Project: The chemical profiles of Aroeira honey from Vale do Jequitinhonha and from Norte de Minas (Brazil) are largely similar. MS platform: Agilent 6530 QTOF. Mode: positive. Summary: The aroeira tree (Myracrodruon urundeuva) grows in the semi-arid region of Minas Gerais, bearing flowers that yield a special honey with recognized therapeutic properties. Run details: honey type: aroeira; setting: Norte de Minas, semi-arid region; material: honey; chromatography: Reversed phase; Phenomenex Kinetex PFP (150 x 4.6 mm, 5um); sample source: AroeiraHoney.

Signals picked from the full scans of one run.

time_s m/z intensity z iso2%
195 128.984 1.6e3 - -
195 180.974 1.3e3 - -
195 298.108 1.0e3 - -
195 114.997 1.4e3 - -
195 287.072 1.1e3 - -
195 353.303 1.0e3 - -
195 359.095 1.0e3 - -
196 134.894 1.2e3 - -
196 128.987 1.2e3 - -
196 246.133 2.0e3 - -
196 433.019 1.2e3 - -
197 142.993 1.3e3 - -
197 122.096 3.2e3 - -
197 121.029 2.5e3 - -
197 361.112 1.6e3 - -
197 109.943 1.4e3 - -
197 255.269 1.2e3 - -
198 329.085 4.6e3 1 -
198 923.012 2.5e3 - -
198 125.928 1.3e3 - -
198 297.240 1.3e3 - -
198 167.030 1.0e3 - -
198 441.804 1.0e3 - -
198 273.186 1.0e3 - -
199 190.144 2.2e3 - -
199 161.061 1.7e3 - -
199 232.128 2.3e3 - -
199 100.933 1.8e3 - -
199 271.262 1.0e3 - -
200 444.405 1.1e3 - -
200 272.067 1.1e3 - -
200 492.407 1.0e3 - -
200 254.995 1.9e3 - -
200 142.087 1.4e3 - -
200 133.032 1.1e3 - -
201 464.374 4.7e3 1 -
201 259.080 2.4e3 - -
201 172.097 2.1e3 - -
201 217.069 2.8e3 - -
201 126.092 1.3e3 - -
201 145.010 1.1e3 - -
201 234.988 1.1e3 - -
201 159.025 1.1e3 - -
202 442.193 3.3e3 - -
202 333.117 3.2e3 - -
202 140.108 1.8e3 - -
202 186.114 1.7e3 - -
202 424.181 1.7e3 - -
202 320.174 1.6e3 - -
202 155.020 1.5e3 - -
202 292.148 1.4e3 - -
202 150.060 1.4e3 - -
202 102.129 1.3e3 - -
203 399.141 4.0e3 - -
203 380.193 3.3e3 - -
203 144.065 3.1e3 - -
203 393.138 2.7e3 1 -
203 182.081 2.4e3 - -
203 290.160 2.1e3 - -
203 114.056 1.8e3 - -
203 274.134 1.8e3 - -
203 258.132 1.7e3 - -
203 344.133 1.6e3 - -
203 437.127 1.5e3 - -
203 350.181 1.4e3 - -
203 182.120 1.1e3 - -
203 303.070 4.5e3 - -
203 407.117 4.1e3 1 -
203 130.050 3.7e3 - -
203 256.082 3.5e3 - -
203 363.089 3.4e3 - -
203 142.123 2.8e3 - -
203 274.093 2.7e3 - -
203 312.114 2.6e3 1 -
203 116.108 2.6e3 - -
203 231.085 2.5e3 - -
203 276.091 2.3e3 1 -
203 226.073 1.8e3 - -
203 124.112 1.6e3 - -
203 152.070 1.5e3 - -
203 107.049 1.3e3 - -
203 126.055 1.1e3 - -
203 331.096 1.1e3 - -
204 158.155 2.3e3 - -
204 146.120 1.3e3 - -
204 196.099 1.1e3 - -
205 116.932 1.1e3 - -
205 174.993 1.0e3 - -
205 166.961 1.2e3 - -
205 441.801 1.1e3 - -
206 186.968 1.7e3 - -
207 234.989 1.2e3 - -
208 134.060 1.5e3 - -
208 114.946 1.5e3 - -
208 167.031 1.0e3 - -
208 116.071 4.3e3 - -
208 141.003 1.2e3 - -
209 137.964 1.3e3 - -
209 180.976 1.3e3 - -
210 109.944 2.5e3 - -
210 122.964 2.0e3 - -
210 104.009 1.1e3 - -
210 122.096 4.0e3 - -
210 125.928 1.4e3 - -
211 121.029 3.5e3 - -
211 279.160 2.0e3 - -
211 152.984 1.7e3 - -
211 151.030 1.0e3 - -
211 315.157 1.6e3 - -
211 145.008 1.2e3 - -
211 109.102 1.2e3 - -
211 179.071 1.1e3 - -
212 297.242 2.1e3 1 -
212 271.264 1.3e3 - -
212 116.105 1.0e3 - -
212 329.173 2.1e3 1 -
213 273.184 1.7e3 - -
213 127.073 1.0e3 - -
213 140.957 2.0e3 - -
213 116.931 1.4e3 - -
214 393.298 2.2e3 - -
214 112.956 1.8e3 - -
214 110.010 1.7e3 - -
214 399.214 1.1e3 - -
214 415.078 1.1e3 - -
215 129.055 1.0e3 - -
216 161.060 2.0e3 - -
217 316.994 1.8e3 - -
217 141.959 1.4e3 - -
217 219.048 1.2e3 - -
218 145.048 1.2e3 - -
218 441.803 1.2e3 - -
218 114.949 1.8e3 - -
218 137.964 1.5e3 - -
218 245.068 1.0e3 - -
219 353.304 1.4e3 - -
220 219.019 1.1e3 - -
220 193.931 1.1e3 - -
220 943.992 1.1e3 - -
221 149.057 1.7e3 - -
221 130.050 1.6e3 - -
221 133.928 1.7e3 - -
221 314.084 1.5e3 - -
222 414.271 2.7e3 - -
222 145.050 1.4e3 - -
222 126.949 1.4e3 - -
222 104.107 1.1e3 - -
223 179.073 1.2e3 - -
223 136.064 1.1e3 - -
223 141.956 1.0e3 - -
224 137.047 2.7e3 - -
224 122.966 1.6e3 - -
224 441.298 1.4e3 - -
224 142.906 1.1e3 - -
224 218.185 2.1e3 - -
224 122.097 2.1e3 - -
224 140.987 1.2e3 - -
224 329.168 1.2e3 - -
224 273.185 1.0e3 - -
225 121.030 1.9e3 - -
225 109.944 1.4e3 - -
225 250.085 1.1e3 - -
225 329.085 1.7e3 - -
225 297.243 1.2e3 - -
225 279.162 1.1e3 - -
226 114.947 1.4e3 - -
227 111.044 1.1e3 - -
228 140.957 1.8e3 - -
228 254.997 1.5e3 - -
228 144.104 1.2e3 - -
228 353.304 1.1e3 - -
228 116.071 2.8e3 - -
228 219.048 1.0e3 - -
229 143.032 1.0e3 - -
230 216.979 1.0e3 - -
231 381.145 2.9e3 - -
231 237.155 1.3e3 - -
231 234.148 1.1e3 - -
232 126.969 1.3e3 - -
232 265.022 2.5e3 - -
232 329.171 1.0e3 - -
233 180.976 1.2e3 - -
234 276.116 1.2e3 - -
234 113.035 2.4e3 - -
234 142.945 1.2e3 - -
234 111.046 1.0e3 - -
235 441.801 1.1e3 - -
235 124.958 1.0e3 - -
235 130.051 1.7e3 - -
235 297.239 1.3e3 - -
236 137.966 1.3e3 - -
237 140.986 1.3e3 - -
237 126.967 1.3e3 - -
237 175.921 1.0e3 - -
238 107.069 1.2e3 - -
238 419.316 1.1e3 - -
239 122.097 2.9e3 - -
239 109.945 1.8e3 - -
239 120.952 1.5e3 - -
239 122.967 1.9e3 - -
